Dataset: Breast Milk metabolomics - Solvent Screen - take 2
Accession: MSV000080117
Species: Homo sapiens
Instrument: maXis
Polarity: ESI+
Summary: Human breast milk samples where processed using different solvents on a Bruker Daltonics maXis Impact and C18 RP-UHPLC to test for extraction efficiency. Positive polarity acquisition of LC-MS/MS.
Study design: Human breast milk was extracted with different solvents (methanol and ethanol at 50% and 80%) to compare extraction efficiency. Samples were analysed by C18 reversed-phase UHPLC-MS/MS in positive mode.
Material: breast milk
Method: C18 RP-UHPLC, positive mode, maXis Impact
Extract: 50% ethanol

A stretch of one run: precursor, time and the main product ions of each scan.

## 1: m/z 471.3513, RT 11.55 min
{163.010, 54}, {172.918, 67}, {301.371, 77}, {349.983, 74}, {379.024, 61}, {405.151, 68}, {405.992, 87}, {425.271, 68}, {428.285, 73}, {471.354, 1000}

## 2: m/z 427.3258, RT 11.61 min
{115.971, 100}, {140.976, 102}, {153.144, 86}, {190.979, 92}, {191.084, 95}, {297.078, 89}, {304.952, 119}, {340.158, 94}, {425.311, 146}, {427.326, 1000}

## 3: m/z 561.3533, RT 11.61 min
{48.968, 100}, {99.086, 111}, {189.028, 124}, {254.118, 112}, {282.291, 122}, {457.305, 106}, {515.346, 173}, {559.414, 536}, {559.550, 1000}, {561.357, 934}

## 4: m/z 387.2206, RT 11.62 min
{107.063, 83}, {119.999, 88}, {163.959, 97}, {188.971, 88}, {237.054, 81}, {286.090, 81}, {332.742, 97}, {341.211, 283}, {385.280, 294}, {387.221, 1000}

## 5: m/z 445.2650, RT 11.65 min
{91.985, 146}, {278.212, 114}, {310.010, 118}, {341.215, 138}, {357.222, 118}, {359.213, 116}, {399.257, 716}, {400.265, 157}, {417.263, 123}, {445.267, 1000}

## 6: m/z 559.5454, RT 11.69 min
{87.051, 266}, {256.177, 139}, {308.297, 117}, {329.175, 137}, {366.126, 126}, {432.076, 123}, {457.299, 156}, {515.352, 236}, {556.252, 123}, {559.546, 1000}

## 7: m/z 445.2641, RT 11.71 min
{87.053, 127}, {117.968, 115}, {127.021, 109}, {163.020, 127}, {341.219, 193}, {399.257, 418}, {400.256, 145}, {443.313, 157}, {443.354, 138}, {445.263, 1000}

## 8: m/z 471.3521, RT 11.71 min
{169.127, 73}, {179.153, 71}, {209.018, 77}, {214.235, 93}, {260.898, 84}, {283.174, 93}, {315.155, 71}, {426.001, 78}, {426.317, 78}, {471.352, 1000}

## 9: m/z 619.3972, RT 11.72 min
{247.989, 96}, {251.026, 104}, {256.243, 117}, {373.975, 104}, {393.993, 99}, {399.243, 104}, {478.048, 98}, {573.382, 148}, {617.432, 264}, {619.400, 1000}

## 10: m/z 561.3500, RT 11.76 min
{87.047, 147}, {116.974, 119}, {233.052, 115}, {352.997, 105}, {391.190, 103}, {516.345, 105}, {523.874, 113}, {559.405, 773}, {559.543, 706}, {561.351, 1000}

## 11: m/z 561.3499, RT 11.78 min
{117.095, 109}, {139.079, 98}, {227.043, 106}, {236.962, 98}, {408.197, 115}, {515.343, 223}, {516.345, 249}, {559.406, 662}, {559.545, 725}, {561.349, 1000}

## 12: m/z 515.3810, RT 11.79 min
{90.980, 67}, {113.064, 111}, {163.007, 72}, {212.049, 74}, {241.096, 73}, {445.247, 75}, {469.327, 78}, {495.003, 74}, {513.380, 74}, {515.381, 1000}

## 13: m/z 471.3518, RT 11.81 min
{95.056, 134}, {115.970, 120}, {122.064, 122}, {145.026, 106}, {168.084, 104}, {232.989, 110}, {264.267, 114}, {360.334, 124}, {408.001, 110}, {471.354, 1000}

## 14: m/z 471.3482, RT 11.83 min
{87.873, 90}, {119.967, 74}, {163.004, 74}, {237.030, 79}, {278.976, 84}, {315.086, 98}, {372.967, 82}, {428.185, 75}, {451.186, 82}, {471.351, 1000}

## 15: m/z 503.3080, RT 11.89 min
{132.991, 157}, {252.983, 83}, {365.123, 228}, {399.246, 117}, {412.294, 82}, {437.007, 88}, {457.300, 158}, {458.300, 104}, {501.405, 86}, {503.308, 1000}

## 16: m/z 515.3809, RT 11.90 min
{118.966, 117}, {161.097, 80}, {242.290, 88}, {267.994, 67}, {286.075, 67}, {402.719, 77}, {469.330, 127}, {470.338, 105}, {512.185, 67}, {515.379, 1000}

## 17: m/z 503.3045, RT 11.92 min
{156.034, 116}, {177.027, 156}, {187.012, 107}, {291.224, 108}, {353.240, 105}, {365.125, 398}, {457.302, 361}, {458.293, 151}, {461.073, 107}, {503.308, 1000}

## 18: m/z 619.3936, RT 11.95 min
{117.965, 96}, {135.084, 102}, {135.968, 112}, {233.036, 95}, {365.118, 112}, {573.380, 124}, {575.286, 105}, {595.419, 98}, {617.407, 144}, {619.390, 1000}

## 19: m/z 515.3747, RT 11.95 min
{140.979, 73}, {227.075, 81}, {267.130, 78}, {366.124, 124}, {381.409, 76}, {397.244, 72}, {402.244, 77}, {469.363, 75}, {506.527, 123}, {515.376, 1000}

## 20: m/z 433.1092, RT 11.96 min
{109.106, 140}, {117.960, 112}, {167.110, 136}, {290.237, 134}, {365.121, 1000}, {365.182, 117}, {366.120, 283}, {367.123, 117}, {430.299, 119}, {431.233, 174}

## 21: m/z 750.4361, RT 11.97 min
{54.897, 61}, {131.039, 82}, {158.975, 79}, {199.013, 60}, {365.111, 72}, {709.407, 1000}, {710.408, 656}, {711.405, 459}, {712.412, 147}, {747.527, 67}

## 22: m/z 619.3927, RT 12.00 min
{115.976, 95}, {305.185, 93}, {341.214, 101}, {359.012, 95}, {403.226, 91}, {540.025, 165}, {573.383, 196}, {574.380, 174}, {617.423, 172}, {619.392, 1000}

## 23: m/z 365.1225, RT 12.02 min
{132.995, 83}, {152.067, 62}, {194.796, 55}, {203.062, 55}, {209.995, 54}, {299.148, 56}, {305.095, 90}, {347.108, 110}, {361.708, 63}, {365.122, 1000}

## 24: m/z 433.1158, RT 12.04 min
{108.104, 95}, {135.081, 93}, {177.018, 188}, {274.818, 99}, {278.173, 98}, {289.152, 99}, {352.015, 93}, {365.122, 1000}, {366.131, 109}, {367.124, 167}

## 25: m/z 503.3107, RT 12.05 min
{145.058, 106}, {263.006, 118}, {268.082, 100}, {333.073, 107}, {341.208, 107}, {365.126, 398}, {457.303, 245}, {458.309, 250}, {501.367, 217}, {503.309, 1000}

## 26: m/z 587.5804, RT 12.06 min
{87.051, 65}, {115.969, 55}, {190.910, 45}, {260.998, 42}, {315.197, 45}, {351.029, 40}, {485.020, 40}, {503.998, 42}, {514.369, 47}, {587.579, 1000}

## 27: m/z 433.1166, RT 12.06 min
{94.952, 78}, {103.047, 72}, {112.946, 62}, {119.098, 77}, {177.023, 146}, {363.197, 66}, {365.123, 1000}, {366.135, 178}, {367.136, 64}, {431.282, 93}

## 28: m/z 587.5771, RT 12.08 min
{87.047, 28}, {90.067, 18}, {136.069, 20}, {204.157, 20}, {331.185, 24}, {431.463, 18}, {511.774, 21}, {553.383, 18}, {565.415, 18}, {587.576, 1000}

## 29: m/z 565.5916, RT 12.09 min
{281.309, 260}, {282.293, 945}, {283.294, 180}, {299.318, 383}, {309.341, 245}, {310.325, 1000}, {311.327, 287}, {327.352, 246}, {328.355, 75}, {565.591, 90}

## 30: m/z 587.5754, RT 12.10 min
{126.984, 14}, {133.987, 13}, {158.127, 13}, {186.906, 13}, {198.958, 13}, {417.061, 15}, {419.231, 15}, {471.959, 13}, {585.178, 15}, {587.576, 1000}

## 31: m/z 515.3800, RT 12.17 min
{101.073, 99}, {163.002, 78}, {185.060, 76}, {199.031, 86}, {245.064, 74}, {365.120, 89}, {366.120, 75}, {469.334, 93}, {513.532, 73}, {515.379, 1000}

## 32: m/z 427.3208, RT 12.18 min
{138.964, 84}, {148.974, 113}, {165.094, 115}, {197.008, 105}, {245.138, 94}, {306.204, 102}, {341.223, 115}, {383.214, 101}, {385.194, 93}, {427.323, 1000}

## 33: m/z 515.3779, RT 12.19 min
{101.128, 111}, {133.093, 107}, {175.067, 157}, {223.980, 117}, {258.280, 115}, {281.142, 124}, {284.965, 122}, {336.812, 128}, {512.532, 173}, {515.380, 1000}

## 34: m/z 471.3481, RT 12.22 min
{118.984, 94}, {213.086, 98}, {221.958, 89}, {329.017, 95}, {339.162, 88}, {366.191, 91}, {426.344, 91}, {427.239, 101}, {445.108, 88}, {471.351, 1000}

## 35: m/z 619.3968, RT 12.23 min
{119.958, 200}, {168.081, 92}, {180.974, 99}, {197.022, 90}, {394.011, 93}, {443.265, 115}, {527.379, 92}, {573.385, 109}, {616.625, 140}, {619.398, 1000}

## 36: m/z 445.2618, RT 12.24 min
{117.961, 110}, {133.092, 147}, {183.072, 117}, {188.980, 117}, {190.978, 112}, {203.124, 118}, {341.208, 110}, {399.249, 367}, {443.319, 214}, {445.263, 1000}

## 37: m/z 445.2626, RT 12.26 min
{98.967, 115}, {163.005, 120}, {176.980, 136}, {279.016, 127}, {281.005, 185}, {299.155, 111}, {341.209, 185}, {399.256, 276}, {400.261, 285}, {445.263, 1000}

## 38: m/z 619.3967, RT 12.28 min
{163.002, 105}, {183.067, 91}, {365.139, 105}, {393.989, 110}, {460.338, 94}, {515.345, 162}, {527.509, 100}, {540.044, 177}, {616.601, 135}, {619.396, 1000}

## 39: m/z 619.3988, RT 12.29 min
{103.137, 103}, {183.064, 102}, {365.118, 105}, {373.978, 100}, {478.008, 158}, {573.383, 99}, {577.390, 103}, {616.603, 119}, {617.424, 108}, {619.397, 1000}

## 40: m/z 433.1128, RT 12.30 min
{107.011, 114}, {116.977, 102}, {130.056, 110}, {177.020, 171}, {271.113, 123}, {347.121, 119}, {365.122, 1000}, {366.125, 126}, {377.743, 104}, {431.268, 177}

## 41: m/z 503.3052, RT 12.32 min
{117.966, 85}, {334.227, 81}, {365.125, 298}, {366.125, 111}, {367.135, 78}, {437.216, 134}, {457.297, 165}, {457.351, 97}, {458.313, 83}, {503.307, 1000}

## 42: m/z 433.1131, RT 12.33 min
{90.980, 103}, {135.088, 104}, {156.149, 94}, {177.019, 91}, {289.139, 100}, {365.123, 1000}, {366.123, 341}, {367.130, 140}, {390.995, 95}, {431.244, 156}

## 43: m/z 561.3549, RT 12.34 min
{90.981, 77}, {175.039, 73}, {282.288, 180}, {310.326, 173}, {327.351, 109}, {385.805, 73}, {515.344, 110}, {559.409, 527}, {559.539, 436}, {561.357, 1000}

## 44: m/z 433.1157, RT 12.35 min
{120.094, 112}, {131.984, 108}, {147.013, 95}, {177.024, 195}, {185.112, 115}, {196.131, 130}, {199.004, 112}, {364.938, 103}, {365.124, 1000}, {366.125, 224}

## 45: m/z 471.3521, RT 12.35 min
{115.969, 109}, {133.087, 111}, {145.003, 102}, {210.988, 139}, {213.026, 98}, {360.335, 100}, {401.009, 102}, {426.239, 124}, {431.836, 109}, {471.353, 1000}

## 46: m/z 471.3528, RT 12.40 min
{140.985, 109}, {178.149, 130}, {191.017, 112}, {254.991, 86}, {293.125, 108}, {407.195, 86}, {424.341, 87}, {428.294, 84}, {429.022, 90}, {471.352, 1000}

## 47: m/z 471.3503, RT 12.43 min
{115.972, 114}, {117.964, 111}, {119.960, 122}, {129.981, 103}, {332.216, 96}, {365.131, 92}, {369.207, 90}, {406.195, 111}, {427.287, 90}, {471.350, 1000}

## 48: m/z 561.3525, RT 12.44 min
{182.003, 127}, {282.297, 173}, {287.953, 129}, {401.234, 117}, {496.513, 117}, {559.309, 119}, {559.405, 899}, {559.499, 197}, {559.541, 805}, {561.351, 1000}

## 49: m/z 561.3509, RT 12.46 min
{90.982, 108}, {130.054, 108}, {181.960, 100}, {240.104, 106}, {310.323, 201}, {411.329, 90}, {515.343, 206}, {559.408, 761}, {559.546, 594}, {561.353, 1000}

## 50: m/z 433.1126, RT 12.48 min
{119.088, 110}, {147.008, 89}, {170.973, 76}, {225.151, 73}, {267.061, 99}, {313.958, 76}, {347.098, 94}, {365.121, 1000}, {366.127, 137}, {431.186, 77}

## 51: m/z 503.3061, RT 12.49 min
{115.970, 85}, {177.021, 97}, {199.011, 79}, {365.124, 158}, {366.131, 91}, {399.252, 114}, {457.301, 385}, {501.329, 94}, {501.362, 99}, {503.307, 1000}

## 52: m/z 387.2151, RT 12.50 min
{82.070, 95}, {117.965, 187}, {283.162, 184}, {318.226, 111}, {340.242, 97}, {340.337, 100}, {341.204, 562}, {342.204, 98}, {385.273, 266}, {387.215, 1000}

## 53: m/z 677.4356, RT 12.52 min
{190.911, 78}, {336.997, 99}, {371.290, 81}, {428.331, 91}, {434.894, 88}, {575.001, 85}, {632.436, 134}, {652.980, 87}, {675.478, 144}, {677.438, 1000}

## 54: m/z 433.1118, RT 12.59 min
{164.036, 87}, {171.001, 104}, {245.072, 106}, {262.147, 115}, {267.004, 102}, {305.086, 106}, {351.109, 94}, {365.123, 1000}, {366.121, 252}, {431.279, 99}

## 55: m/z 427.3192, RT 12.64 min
{96.965, 96}, {155.009, 94}, {167.038, 93}, {261.097, 83}, {272.002, 110}, {299.112, 94}, {319.312, 83}, {319.989, 83}, {425.328, 168}, {427.317, 1000}

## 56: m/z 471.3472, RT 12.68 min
{117.966, 114}, {130.159, 98}, {140.048, 124}, {201.022, 119}, {230.070, 100}, {239.092, 103}, {335.239, 100}, {406.011, 103}, {425.299, 107}, {471.350, 1000}

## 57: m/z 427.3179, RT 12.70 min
{105.073, 98}, {117.019, 93}, {119.957, 87}, {121.066, 88}, {190.057, 94}, {269.167, 101}, {272.997, 83}, {339.167, 84}, {381.272, 81}, {427.318, 1000}

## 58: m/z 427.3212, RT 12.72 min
{130.164, 108}, {190.049, 110}, {195.036, 101}, {229.059, 105}, {261.059, 99}, {273.109, 103}, {290.192, 101}, {310.016, 110}, {318.293, 103}, {427.321, 1000}

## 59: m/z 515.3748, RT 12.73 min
{132.985, 94}, {152.888, 95}, {182.901, 102}, {184.983, 102}, {248.090, 110}, {311.180, 95}, {353.832, 140}, {470.351, 102}, {513.418, 171}, {515.377, 1000}

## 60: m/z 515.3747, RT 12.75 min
{115.970, 100}, {132.978, 86}, {203.041, 78}, {241.046, 101}, {256.269, 83}, {273.172, 87}, {283.272, 130}, {365.124, 113}, {469.332, 145}, {515.378, 1000}

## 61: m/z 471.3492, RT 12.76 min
{97.071, 76}, {115.972, 76}, {135.985, 97}, {216.065, 76}, {234.230, 73}, {281.328, 84}, {335.029, 81}, {371.041, 77}, {427.279, 101}, {471.351, 1000}

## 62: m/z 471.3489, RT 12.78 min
{115.967, 90}, {117.963, 90}, {133.086, 90}, {163.080, 96}, {278.989, 93}, {363.077, 87}, {372.724, 95}, {377.024, 90}, {469.418, 98}, {471.347, 1000}

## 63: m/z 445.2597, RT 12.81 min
{119.962, 106}, {230.992, 89}, {277.096, 85}, {281.007, 99}, {339.183, 103}, {341.205, 167}, {346.120, 88}, {399.258, 394}, {443.338, 96}, {445.259, 1000}

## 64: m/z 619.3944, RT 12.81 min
{115.972, 100}, {309.972, 121}, {359.099, 130}, {365.117, 103}, {434.969, 111}, {515.347, 148}, {540.034, 163}, {573.384, 159}, {574.385, 275}, {619.392, 1000}

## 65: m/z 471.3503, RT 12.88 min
{115.969, 122}, {117.964, 90}, {132.993, 96}, {133.994, 92}, {164.992, 101}, {172.998, 90}, {363.005, 119}, {373.196, 90}, {422.395, 93}, {471.349, 1000}

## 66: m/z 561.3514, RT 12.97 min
{115.973, 106}, {189.027, 95}, {296.203, 91}, {515.347, 380}, {516.365, 173}, {523.043, 89}, {559.301, 105}, {559.413, 566}, {559.543, 575}, {561.352, 1000}

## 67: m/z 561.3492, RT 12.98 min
{119.963, 99}, {171.027, 96}, {175.102, 94}, {373.178, 109}, {515.345, 246}, {516.351, 181}, {559.406, 1000}, {559.478, 104}, {559.545, 285}, {561.350, 938}

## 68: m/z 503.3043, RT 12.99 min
{140.054, 79}, {365.124, 326}, {375.116, 82}, {411.287, 97}, {415.244, 99}, {457.302, 173}, {457.406, 108}, {458.306, 91}, {501.428, 110}, {503.307, 1000}

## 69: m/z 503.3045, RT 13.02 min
{130.162, 87}, {178.029, 92}, {213.059, 97}, {348.123, 94}, {365.121, 412}, {366.124, 143}, {414.963, 99}, {457.295, 386}, {501.462, 117}, {503.305, 1000}

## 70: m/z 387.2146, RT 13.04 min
{117.965, 86}, {135.126, 97}, {267.137, 88}, {283.167, 198}, {295.208, 81}, {341.209, 436}, {343.214, 86}, {384.968, 88}, {385.271, 216}, {387.217, 1000}

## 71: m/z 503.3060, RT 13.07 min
{193.036, 81}, {227.094, 104}, {257.770, 91}, {365.125, 601}, {366.125, 267}, {437.206, 88}, {457.300, 220}, {458.309, 127}, {501.354, 116}, {503.310, 1000}

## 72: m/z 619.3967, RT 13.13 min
{135.087, 150}, {365.119, 199}, {365.188, 141}, {416.254, 141}, {487.469, 145}, {508.308, 141}, {549.289, 120}, {573.392, 166}, {617.449, 281}, {619.398, 1000}

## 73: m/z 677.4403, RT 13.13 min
{175.047, 119}, {204.074, 117}, {248.841, 123}, {365.121, 236}, {589.095, 137}, {630.094, 121}, {640.436, 115}, {652.974, 127}, {675.488, 133}, {677.438, 1000}

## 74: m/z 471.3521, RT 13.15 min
{117.965, 90}, {172.993, 100}, {209.124, 112}, {212.965, 83}, {323.978, 104}, {365.112, 94}, {403.177, 95}, {423.996, 95}, {469.375, 85}, {471.351, 1000}

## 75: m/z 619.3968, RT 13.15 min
{116.107, 90}, {225.121, 99}, {365.123, 131}, {395.011, 102}, {413.016, 82}, {447.007, 83}, {477.997, 96}, {573.384, 132}, {617.434, 175}, {619.396, 1000}

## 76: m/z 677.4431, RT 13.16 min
{167.119, 89}, {210.094, 103}, {254.115, 92}, {271.140, 87}, {365.126, 99}, {539.876, 87}, {631.433, 133}, {675.198, 91}, {675.478, 217}, {677.439, 1000}

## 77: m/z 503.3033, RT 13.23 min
{115.970, 97}, {168.084, 92}, {177.030, 95}, {210.990, 99}, {307.022, 90}, {365.120, 441}, {366.126, 120}, {399.254, 120}, {457.303, 182}, {503.306, 1000}

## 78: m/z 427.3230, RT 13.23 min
{85.103, 121}, {132.993, 107}, {168.011, 97}, {219.209, 99}, {307.869, 123}, {343.990, 134}, {357.410, 99}, {385.229, 123}, {425.323, 121}, {427.322, 1000}

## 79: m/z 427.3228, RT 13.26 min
{115.971, 74}, {137.112, 66}, {203.036, 61}, {259.306, 59}, {339.202, 58}, {391.465, 65}, {405.986, 63}, {425.301, 81}, {425.342, 59}, {427.323, 1000}

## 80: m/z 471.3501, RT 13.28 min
{85.107, 103}, {115.970, 100}, {138.072, 141}, {212.135, 89}, {269.018, 93}, {290.143, 97}, {317.221, 119}, {347.168, 86}, {427.280, 133}, {471.349, 1000}

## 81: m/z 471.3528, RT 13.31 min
{157.024, 112}, {163.002, 97}, {214.071, 114}, {278.744, 102}, {308.089, 95}, {317.236, 117}, {347.113, 100}, {379.992, 104}, {428.280, 102}, {471.351, 1000}

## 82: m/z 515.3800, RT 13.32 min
{175.073, 74}, {180.121, 63}, {313.159, 64}, {365.125, 130}, {391.219, 71}, {468.855, 60}, {469.339, 99}, {512.190, 66}, {513.426, 75}, {515.378, 1000}

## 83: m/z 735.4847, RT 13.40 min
{279.010, 120}, {365.123, 221}, {383.102, 120}, {445.021, 122}, {475.040, 118}, {540.394, 150}, {669.450, 116}, {685.766, 116}, {733.517, 135}, {735.486, 1000}

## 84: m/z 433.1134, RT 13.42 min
{61.947, 58}, {93.074, 56}, {135.090, 62}, {177.020, 160}, {305.091, 58}, {348.107, 58}, {365.125, 1000}, {366.126, 261}, {367.124, 84}, {431.278, 72}

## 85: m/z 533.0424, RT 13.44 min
{153.064, 90}, {255.147, 69}, {276.880, 78}, {305.101, 106}, {365.123, 1000}, {366.126, 241}, {368.845, 72}, {530.866, 76}, {531.347, 132}, {531.414, 88}

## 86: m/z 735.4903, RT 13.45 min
{133.089, 99}, {157.132, 104}, {290.195, 113}, {365.125, 193}, {412.088, 113}, {623.382, 114}, {689.479, 150}, {710.518, 113}, {733.527, 169}, {735.488, 1000}

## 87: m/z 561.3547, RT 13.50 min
{119.963, 92}, {341.221, 96}, {365.119, 165}, {457.302, 97}, {515.349, 261}, {558.250, 83}, {559.410, 644}, {559.467, 95}, {559.543, 496}, {561.354, 1000}

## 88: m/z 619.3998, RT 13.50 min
{365.123, 100}, {476.030, 88}, {515.335, 92}, {573.391, 123}, {575.884, 72}, {615.599, 232}, {616.613, 325}, {617.444, 81}, {617.621, 225}, {619.399, 1000}

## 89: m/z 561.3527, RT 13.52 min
{161.064, 90}, {310.329, 125}, {365.120, 102}, {390.293, 90}, {457.311, 146}, {515.345, 245}, {559.410, 695}, {559.476, 121}, {559.543, 455}, {561.354, 1000}

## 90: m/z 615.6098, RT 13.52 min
{132.993, 91}, {204.140, 70}, {289.092, 70}, {307.107, 76}, {335.017, 77}, {365.126, 203}, {366.893, 75}, {538.991, 71}, {573.389, 76}, {615.612, 1000}

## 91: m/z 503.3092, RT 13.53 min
{107.974, 92}, {117.968, 85}, {365.124, 382}, {366.128, 138}, {411.295, 126}, {457.302, 231}, {458.308, 148}, {498.584, 110}, {501.358, 105}, {503.307, 1000}

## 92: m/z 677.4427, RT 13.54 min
{158.997, 115}, {365.123, 134}, {382.186, 91}, {436.020, 88}, {511.191, 145}, {527.249, 118}, {596.401, 97}, {631.441, 152}, {675.479, 329}, {677.443, 1000}

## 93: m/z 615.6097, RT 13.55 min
{99.087, 87}, {161.953, 83}, {175.094, 80}, {188.082, 85}, {188.978, 68}, {309.015, 75}, {573.039, 101}, {573.393, 111}, {576.078, 76}, {615.612, 1000}

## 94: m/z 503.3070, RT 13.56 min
{269.010, 108}, {299.163, 79}, {365.122, 737}, {366.121, 83}, {399.263, 144}, {437.219, 173}, {457.300, 230}, {458.298, 113}, {501.399, 78}, {503.307, 1000}

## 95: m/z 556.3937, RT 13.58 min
{87.047, 821}, {115.083, 987}, {131.008, 1000}, {214.906, 757}, {282.928, 769}, {283.193, 936}, {287.042, 923}, {365.125, 821}, {388.306, 846}, {530.892, 782}

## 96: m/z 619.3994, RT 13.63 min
{105.989, 123}, {168.079, 114}, {570.281, 118}, {573.396, 260}, {574.388, 123}, {575.387, 192}, {583.397, 125}, {616.609, 412}, {617.619, 254}, {619.397, 1000}

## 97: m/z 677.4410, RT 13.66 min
{148.986, 123}, {172.998, 96}, {177.102, 123}, {365.112, 147}, {531.478, 99}, {551.364, 115}, {631.443, 107}, {631.497, 100}, {675.472, 164}, {677.441, 1000}

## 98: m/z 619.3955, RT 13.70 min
{143.117, 71}, {357.132, 66}, {365.124, 163}, {396.952, 72}, {573.390, 123}, {576.376, 69}, {594.466, 72}, {616.608, 259}, {617.434, 134}, {619.393, 1000}

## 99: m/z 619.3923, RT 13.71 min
{195.067, 105}, {366.138, 125}, {457.285, 130}, {525.480, 108}, {573.393, 140}, {615.600, 102}, {616.612, 377}, {617.429, 431}, {617.612, 102}, {619.393, 1000}

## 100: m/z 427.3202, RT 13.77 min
{115.976, 87}, {163.006, 96}, {185.013, 67}, {190.910, 118}, {254.174, 70}, {257.092, 94}, {322.972, 74}, {361.035, 90}, {425.300, 79}, {427.321, 1000}

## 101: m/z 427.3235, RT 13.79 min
{116.988, 86}, {200.957, 73}, {243.194, 81}, {257.125, 68}, {261.100, 75}, {290.971, 71}, {316.992, 71}, {344.349, 65}, {387.673, 68}, {427.326, 1000}

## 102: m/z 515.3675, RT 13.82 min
{173.031, 113}, {177.019, 87}, {227.032, 95}, {271.025, 88}, {327.209, 89}, {365.118, 165}, {399.236, 92}, {469.323, 135}, {496.399, 85}, {515.369, 1000}

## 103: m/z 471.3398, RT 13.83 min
{117.964, 92}, {256.001, 83}, {365.109, 97}, {384.948, 88}, {407.208, 77}, {409.977, 98}, {463.855, 86}, {469.342, 79}, {469.390, 82}, {471.341, 1000}

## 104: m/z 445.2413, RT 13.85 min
{115.963, 102}, {236.991, 111}, {269.108, 102}, {275.168, 112}, {313.187, 105}, {341.198, 317}, {343.212, 103}, {399.237, 374}, {443.336, 116}, {445.241, 1000}

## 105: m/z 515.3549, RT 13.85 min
{147.004, 73}, {192.897, 75}, {230.029, 75}, {284.308, 72}, {289.129, 88}, {377.440, 91}, {449.305, 68}, {469.311, 68}, {513.416, 84}, {515.353, 1000}

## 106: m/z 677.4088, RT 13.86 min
{87.047, 122}, {115.969, 105}, {243.056, 86}, {285.134, 89}, {365.105, 237}, {417.062, 89}, {511.160, 102}, {652.939, 97}, {675.473, 182}, {677.414, 1000}

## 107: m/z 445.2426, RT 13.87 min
{180.173, 83}, {184.071, 86}, {200.969, 76}, {278.997, 105}, {280.990, 84}, {341.195, 82}, {399.236, 485}, {400.243, 127}, {443.304, 126}, {445.241, 1000}

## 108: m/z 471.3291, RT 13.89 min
{117.087, 104}, {117.964, 77}, {130.161, 99}, {160.914, 87}, {204.983, 85}, {280.004, 94}, {291.116, 90}, {365.093, 80}, {427.263, 119}, {471.330, 1000}

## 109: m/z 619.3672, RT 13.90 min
{115.967, 96}, {365.101, 221}, {454.999, 87}, {457.972, 90}, {475.919, 77}, {539.578, 79}, {594.397, 82}, {616.579, 132}, {617.409, 183}, {619.369, 1000}

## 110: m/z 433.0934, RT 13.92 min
{116.990, 50}, {177.014, 106}, {203.051, 52}, {267.125, 42}, {365.105, 1000}, {366.109, 177}, {367.110, 42}, {430.361, 42}, {431.287, 52}

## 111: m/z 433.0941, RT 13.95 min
{107.969, 82}, {177.012, 104}, {258.953, 70}, {267.043, 144}, {305.082, 75}, {347.096, 112}, {365.106, 1000}, {366.109, 216}, {397.276, 68}, {431.256, 80}
